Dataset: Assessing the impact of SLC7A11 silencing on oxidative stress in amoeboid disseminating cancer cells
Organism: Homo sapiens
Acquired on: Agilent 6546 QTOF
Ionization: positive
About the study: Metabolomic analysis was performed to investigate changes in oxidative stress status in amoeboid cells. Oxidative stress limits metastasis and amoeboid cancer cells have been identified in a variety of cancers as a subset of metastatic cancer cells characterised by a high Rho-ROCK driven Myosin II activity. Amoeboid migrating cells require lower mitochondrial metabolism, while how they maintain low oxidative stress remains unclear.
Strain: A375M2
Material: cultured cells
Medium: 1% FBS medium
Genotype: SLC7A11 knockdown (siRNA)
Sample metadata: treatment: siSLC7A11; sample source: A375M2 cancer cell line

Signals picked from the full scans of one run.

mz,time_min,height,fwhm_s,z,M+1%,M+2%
281.123,4.48,1.7e4,4,-,-,-
565.927,4.48,1.6e4,5,1,10,-
427.912,4.48,1.2e4,5,-,-,-
396.896,4.48,9.9e3,41,-,-,-
373.986,4.48,9.1e3,5,-,-,-
565.011,4.48,9.1e3,4,-,-,-
176.055,4.48,8.6e3,5,-,-,-
587.907,4.48,8.5e3,5,-,-,-
154.034,4.48,8.1e3,5,-,-,-
214.010,4.48,7.9e3,5,-,-,-
242.000,4.48,7.2e3,6,-,-,-
116.034,4.48,6.6e3,5,-,-,-
235.118,4.48,6.6e3,6,-,-,-
152.001,4.48,6.5e3,4,-,-,-
395.969,4.48,6.0e3,4,-,-,-
609.889,4.48,5.9e3,5,-,-,-
417.961,4.48,5.2e3,4,-,-,-
158.044,4.48,5.2e3,5,-,-,-
258.109,4.48,4.9e3,6,-,-,-
631.869,4.48,4.7e3,5,-,-,-
439.944,4.48,4.6e3,5,-,-,-
145.049,4.49,1.4e4,7,-,-,-
109.991,4.49,1.3e4,5,-,-,-
144.101,4.49,1.3e4,5,-,-,-
433.927,4.49,1.1e4,5,-,-,-
418.877,4.49,1.1e4,62,-,-,-
396.259,4.49,1.0e4,29,1,36,-
255.133,4.49,8.3e3,6,-,-,-
603.872,4.49,6.5e3,5,-,-,-
226.154,4.49,6.2e3,5,-,-,-
102.127,4.49,6.2e3,7,-,-,-
375.977,4.49,5.5e3,5,-,-,-
294.140,4.49,4.4e3,8,-,-,-
455.911,4.49,4.1e3,6,-,-,-
653.853,4.49,4.0e3,4,-,-,-
202.924,4.51,1.6e4,72,-,-,-
288.971,4.51,1.5e4,6,1,15,28
100.991,4.51,9.5e3,7,-,-,-
113.008,4.51,8.6e3,7,-,-,-
128.985,4.53,1.7e4,7,-,-,-
348.912,4.53,1.2e4,7,-,-,-
118.947,4.53,8.9e3,11,-,-,-
135.002,4.53,7.8e3,6,-,-,-
310.953,4.53,7.0e3,7,-,-,-
219.017,4.53,6.9e3,4,-,-,-
290.960,4.53,5.9e3,6,-,-,-
240.998,4.53,4.5e3,5,-,-,-
342.895,4.54,1.7e4,7,-,-,-
126.936,4.54,1.2e4,15,-,-,-
109.942,4.54,7.2e3,9,-,-,-
626.770,4.54,6.3e3,21,-,-,-
356.891,4.54,4.1e3,41,-,-,-
233.891,4.56,4.9e3,12,-,-,-
197.923,4.56,4.3e3,12,-,-,-
321.872,4.56,4.2e3,12,-,-,-
241.078,4.58,9.1e3,8,-,-,-
206.928,4.58,5.2e3,15,-,-,-
824.713,4.58,4.1e3,25,-,-,-
182.927,4.58,3.9e3,51,-,-,-
376.892,4.59,1.2e4,196,-,-,-
414.840,4.59,9.3e3,51,-,-,-
648.754,4.59,4.9e3,21,-,-,-
572.857,4.59,4.4e3,59,-,-,-
215.920,4.59,3.8e3,46,-,-,-
121.050,4.61,1.1e4,11,-,-,-
808.749,4.61,4.4e3,43,-,-,-
298.868,4.61,4.3e3,10,-,-,-
214.926,4.63,1.8e4,9,-,-,-
632.787,4.63,9.3e3,15,-,-,-
780.750,4.63,6.0e3,20,-,-,-
336.932,4.63,5.6e3,12,-,-,-
375.904,4.63,4.2e3,70,-,-,-
786.748,4.63,4.0e3,14,-,-,-
594.820,4.64,5.7e3,8,-,-,-
313.883,4.64,5.6e3,7,-,-,-
254.897,4.64,4.9e3,16,-,-,-
590.802,4.64,4.6e3,56,-,-,-
550.855,4.64,4.6e3,6,-,-,-
331.930,4.66,5.4e3,11,-,-,-
764.781,4.66,5.0e3,43,-,-,-
572.836,4.66,4.7e3,12,-,-,-
380.907,4.66,4.5e3,6,-,-,-
160.981,4.66,4.0e3,12,-,-,-
314.877,4.66,4.0e3,12,-,-,-
314.950,4.68,1.5e4,12,-,-,-
136.024,4.68,9.9e3,12,-,-,-
270.874,4.68,7.9e3,11,-,-,-
550.844,4.68,4.3e3,8,-,-,-
176.946,4.68,4.3e3,11,-,-,-
182.963,4.68,4.1e3,13,-,-,-
780.758,4.68,4.0e3,14,-,-,-
720.802,4.68,3.8e3,8,-,-,-
396.879,4.69,7.4e3,7,-,-,-
354.886,4.69,6.9e3,10,-,-,-
252.864,4.69,6.7e3,21,-,-,-
544.837,4.69,6.0e3,9,-,-,-
550.864,4.69,4.8e3,20,-,-,-
390.855,4.69,4.8e3,8,-,-,-
786.767,4.71,5.7e3,40,-,-,-
530.848,4.71,4.5e3,7,-,-,-
